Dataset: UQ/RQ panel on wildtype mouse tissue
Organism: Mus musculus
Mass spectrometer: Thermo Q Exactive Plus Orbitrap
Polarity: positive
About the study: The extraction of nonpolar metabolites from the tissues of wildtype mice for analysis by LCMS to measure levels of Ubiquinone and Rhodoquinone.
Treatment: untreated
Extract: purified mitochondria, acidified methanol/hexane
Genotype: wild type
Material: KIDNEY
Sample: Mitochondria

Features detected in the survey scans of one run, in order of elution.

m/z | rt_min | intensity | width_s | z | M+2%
882.477 | 1.05 | 7.4e4 | 10 | - | -
853.533 | 1.06 | 7.0e4 | 6 | - | -
811.535 | 1.06 | 9.8e4 | 35 | - | -
678.474 | 1.07 | 4.5e4 | 5 | - | -
824.477 | 1.07 | 3.9e4 | 1 | - | -
789.524 | 1.08 | 8.0e4 | 2 | - | -
883.530 | 1.08 | 6.7e4 | 3 | - | -
927.749 | 1.08 | 6.3e4 | 4 | - | -
903.584 | 1.08 | 5.1e4 | 4 | - | -
861.545 | 1.08 | 4.5e4 | 4 | - | -
850.495 | 1.08 | 4.3e4 | 8 | - | -
644.497 | 1.08 | 1.1e5 | 3 | 1 | -
792.278 | 1.08 | 5.8e4 | 3 | - | -
823.463 | 1.08 | 5.6e4 | 13 | - | -
853.533 | 1.08 | 6.8e4 | 2 | - | -
787.534 | 1.09 | 4.1e4 | 1 | - | -
860.522 | 1.09 | 7.9e4 | 11 | - | -
859.523 | 1.10 | 7.1e4 | 2 | - | -
874.483 | 1.10 | 4.4e4 | 1 | - | -
816.708 | 1.10 | 7.3e4 | 1 | - | -
762.513 | 1.10 | 5.9e4 | 1 | - | -
950.531 | 1.10 | 4.0e4 | 14 | - | -
634.450 | 1.10 | 5.2e4 | 5 | - | -
944.493 | 1.10 | 3.9e4 | 11 | - | -
870.467 | 1.10 | 3.9e4 | 1 | - | -
908.607 | 1.11 | 6.5e4 | 1 | - | -
600.460 | 1.11 | 8.3e4 | 4 | - | -
859.537 | 1.11 | 7.4e4 | 2 | - | -
878.564 | 1.11 | 4.7e4 | 3 | 1 | -
874.503 | 1.11 | 4.1e4 | 3 | - | -
811.511 | 1.11 | 8.4e4 | 2 | - | -
853.529 | 1.12 | 7.2e4 | 4 | - | -
601.513 | 1.12 | 4.6e4 | 2 | - | -
927.742 | 1.12 | 5.7e4 | 2 | - | -
859.525 | 1.12 | 7.3e4 | 1 | - | -
903.568 | 1.12 | 5.1e4 | 3 | - | -
769.851 | 1.12 | 4.4e4 | 1 | - | -
877.551 | 1.13 | 4.9e4 | 2 | - | -
861.554 | 1.13 | 5.1e4 | 1 | - | -
800.536 | 1.13 | 5.0e4 | 2 | - | -
721.557 | 1.14 | 5.6e4 | 32 | - | -
866.453 | 1.14 | 5.3e4 | 7 | - | -
845.559 | 1.15 | 4.2e4 | 1 | - | -
816.716 | 1.15 | 9.4e4 | 12 | - | -
958.527 | 1.15 | 5.6e4 | 12 | - | -
903.575 | 1.15 | 5.4e4 | 1 | - | -
850.485 | 1.16 | 4.0e4 | 2 | - | -
883.519 | 1.16 | 7.1e4 | 8 | - | -
816.723 | 1.16 | 8.5e4 | 1 | - | -
800.542 | 1.17 | 6.3e4 | 7 | - | -
903.585 | 1.17 | 3.9e4 | 1 | - | -
824.464 | 1.17 | 4.4e4 | 2 | - | -
903.569 | 1.17 | 4.4e4 | 2 | - | -
949.514 | 1.17 | 4.3e4 | 10 | - | -
792.278 | 1.18 | 5.3e4 | 6 | 1 | -
865.602 | 1.18 | 4.9e4 | 8 | - | -
853.540 | 1.18 | 6.6e4 | 2 | - | -
692.528 | 1.18 | 5.3e4 | 3 | - | -
927.754 | 1.18 | 6.9e4 | 5 | - | -
927.532 | 1.19 | 4.1e4 | 1 | - | -
811.534 | 1.19 | 9.2e4 | 4 | - | -
658.511 | 1.19 | 5.2e4 | 3 | 1 | -
874.478 | 1.19 | 4.0e4 | 1 | - | -
882.499 | 1.19 | 6.1e4 | 3 | - | -
908.608 | 1.20 | 7.2e4 | 2 | - | -
927.751 | 1.20 | 6.9e4 | 2 | - | -
903.589 | 1.20 | 4.3e4 | 2 | - | -
845.562 | 1.20 | 4.1e4 | 1 | - | -
762.511 | 1.21 | 5.2e4 | 3 | - | -
935.530 | 1.21 | 4.1e4 | 6 | - | -
882.476 | 1.21 | 6.8e4 | 3 | - | -
859.538 | 1.21 | 8.1e4 | 3 | - | -
866.453 | 1.22 | 5.1e4 | 5 | - | -
810.576 | 1.22 | 1.5e5 | 1 | - | -
692.538 | 1.22 | 4.8e4 | 1 | - | -
614.482 | 1.22 | 7.8e4 | 3 | 1 | -
860.517 | 1.22 | 6.5e4 | 2 | - | -
874.501 | 1.22 | 4.0e4 | 2 | - | -
931.599 | 1.22 | 4.5e4 | 2 | - | -
803.562 | 1.23 | 4.6e4 | 1 | - | -
816.708 | 1.23 | 7.4e4 | 1 | - | -
824.476 | 1.23 | 4.0e4 | 3 | - | -
927.757 | 1.24 | 5.2e4 | 1 | - | -
861.537 | 1.24 | 4.6e4 | 4 | - | -
811.510 | 1.24 | 8.3e4 | 1 | - | -
789.547 | 1.24 | 7.9e4 | 1 | - | -
903.575 | 1.25 | 4.7e4 | 2 | - | -
958.526 | 1.25 | 4.4e4 | 1 | - | -
850.496 | 1.25 | 4.2e4 | 5 | - | -
789.523 | 1.25 | 7.7e4 | 1 | - | -
882.477 | 1.25 | 6.9e4 | 1 | - | -
944.493 | 1.26 | 4.0e4 | 7 | - | -
800.547 | 1.26 | 4.4e4 | 1 | - | -
823.463 | 1.26 | 4.2e4 | 3 | - | -
859.529 | 1.27 | 7.4e4 | 15 | - | -
762.527 | 1.27 | 4.5e4 | 2 | - | -
927.527 | 1.27 | 4.4e4 | 13 | - | -
927.747 | 1.28 | 5.8e4 | 2 | - | -
878.570 | 1.28 | 3.9e4 | 5 | - | -
949.513 | 1.28 | 3.9e4 | 7 | - | -
816.720 | 1.28 | 8.0e4 | 3 | - | -
957.524 | 1.28 | 7.5e4 | 75 | - | -
877.547 | 1.28 | 4.6e4 | 5 | - | -
762.509 | 1.28 | 5.8e4 | 3 | - | -
792.831 | 1.28 | 5.5e4 | 17 | - | -
959.534 | 1.28 | 4.5e4 | 32 | - | -
908.590 | 1.29 | 7.8e4 | 2 | - | -
927.750 | 1.29 | 6.7e4 | 5 | - | -
935.533 | 1.29 | 4.4e4 | 6 | - | -
874.503 | 1.29 | 4.3e4 | 2 | - | -
762.593 | 1.29 | 4.3e4 | 4 | - | -
861.549 | 1.29 | 5.0e4 | 3 | - | -
787.534 | 1.29 | 4.0e4 | 2 | - | -
903.576 | 1.30 | 4.7e4 | 1 | - | -
845.560 | 1.30 | 4.1e4 | 2 | - | -
816.709 | 1.30 | 7.5e4 | 1 | - | -
601.519 | 1.30 | 5.4e4 | 87 | - | -
883.517 | 1.30 | 6.5e4 | 2 | - | -
943.485 | 1.30 | 5.1e4 | 22 | - | -
743.557 | 1.31 | 4.9e4 | 11 | - | -
860.511 | 1.31 | 6.0e4 | 2 | - | -
789.525 | 1.32 | 8.9e4 | 4 | - | -
882.480 | 1.32 | 6.7e4 | 2 | - | -
853.537 | 1.32 | 6.7e4 | 10 | - | -
857.564 | 1.32 | 9.9e4 | 7 | - | -
908.606 | 1.32 | 8.2e4 | 8 | - | -
829.555 | 1.32 | 6.3e4 | 1 | - | -
903.583 | 1.32 | 5.0e4 | 4 | - | -
844.486 | 1.33 | 4.4e4 | 4 | - | -
692.538 | 1.33 | 5.2e4 | 7 | - | -
877.539 | 1.33 | 4.7e4 | 3 | - | -
850.492 | 1.33 | 4.4e4 | 10 | - | -
882.480 | 1.34 | 5.9e4 | 1 | - | -
866.474 | 1.34 | 4.3e4 | 2 | - | -
789.546 | 1.34 | 8.3e4 | 2 | - | -
958.527 | 1.34 | 5.3e4 | 19 | - | -
865.607 | 1.34 | 4.3e4 | 1 | - | -
861.540 | 1.34 | 4.1e4 | 3 | - | -
762.535 | 1.35 | 5.0e4 | 2 | - | -
908.606 | 1.35 | 9.3e4 | 1 | - | -
882.502 | 1.35 | 5.9e4 | 2 | - | -
931.597 | 1.36 | 4.4e4 | 2 | - | -
866.453 | 1.36 | 4.7e4 | 5 | - | -
877.550 | 1.36 | 4.1e4 | 1 | - | -
816.709 | 1.37 | 8.6e4 | 5 | - | -
832.247 | 1.37 | 5.3e4 | 4 | - | -
908.612 | 1.37 | 8.7e4 | 3 | - | -
747.569 | 1.38 | 1.5e5 | 92 | - | -
816.719 | 1.38 | 7.7e4 | 5 | - | -
882.479 | 1.38 | 5.9e4 | 3 | - | -
762.532 | 1.38 | 5.4e4 | 3 | - | -
845.561 | 1.38 | 4.5e4 | 2 | - | -
866.452 | 1.39 | 4.9e4 | 3 | - | -
789.526 | 1.39 | 8.5e4 | 1 | - | -
878.585 | 1.39 | 5.0e4 | 3 | - | -
891.605 | 1.39 | 3.9e4 | 2 | - | -
716.540 | 1.39 | 6.6e4 | 7 | 1 | -
800.545 | 1.40 | 4.6e4 | 1 | - | -
943.486 | 1.40 | 4.7e4 | 6 | 1 | -
908.620 | 1.41 | 8.0e4 | 1 | - | -
861.550 | 1.41 | 4.5e4 | 2 | - | -
789.547 | 1.41 | 8.2e4 | 2 | - | -
860.515 | 1.41 | 7.2e4 | 19 | - | -
762.508 | 1.42 | 4.9e4 | 4 | - | -
927.529 | 1.42 | 5.0e4 | 3 | - | -
789.525 | 1.42 | 8.6e4 | 2 | - | -
803.549 | 1.42 | 5.4e4 | 12 | - | -
931.597 | 1.42 | 4.7e4 | 1 | - | -
878.567 | 1.42 | 4.1e4 | 1 | - | -
787.534 | 1.43 | 4.4e4 | 2 | - | -
822.453 | 1.43 | 6.2e4 | 6 | - | -
757.570 | 1.43 | 4.8e4 | 3 | - | -
852.526 | 1.44 | 1.0e5 | 1 | 1 | -
891.606 | 1.44 | 4.2e4 | 1 | - | -
792.896 | 1.44 | 6.5e4 | 3 | - | -
800.542 | 1.44 | 5.8e4 | 22 | - | -
903.587 | 1.44 | 4.6e4 | 4 | - | -
845.545 | 1.44 | 3.9e4 | 3 | - | -
789.545 | 1.44 | 6.9e4 | 1 | - | -
877.547 | 1.44 | 4.7e4 | 12 | - | -
931.603 | 1.44 | 4.1e4 | 1 | - | -
672.526 | 1.44 | 6.0e4 | 4 | - | -
865.604 | 1.45 | 4.3e4 | 1 | - | -
891.587 | 1.45 | 4.0e4 | 4 | - | -
927.515 | 1.45 | 4.1e4 | 2 | - | -
908.614 | 1.46 | 8.6e4 | 2 | - | -
942.477 | 1.46 | 4.8e4 | 1 | - | -
743.559 | 1.46 | 4.7e4 | 17 | - | -
787.542 | 1.46 | 3.9e4 | 2 | - | -
878.571 | 1.46 | 4.6e4 | 1 | - | -
852.516 | 1.47 | 9.6e4 | 2 | - | -
926.534 | 1.47 | 4.3e4 | 2 | - | -
894.527 | 1.47 | 4.1e4 | 4 | - | -
816.708 | 1.47 | 7.1e4 | 1 | - | -
931.588 | 1.47 | 5.0e4 | 1 | - | -
792.896 | 1.47 | 6.7e4 | 2 | - | -
762.528 | 1.47 | 4.3e4 | 2 | - | -
852.526 | 1.48 | 1.0e5 | 6 | - | -
789.526 | 1.48 | 9.2e4 | 9 | - | -
757.555 | 1.48 | 5.1e4 | 1 | - | -
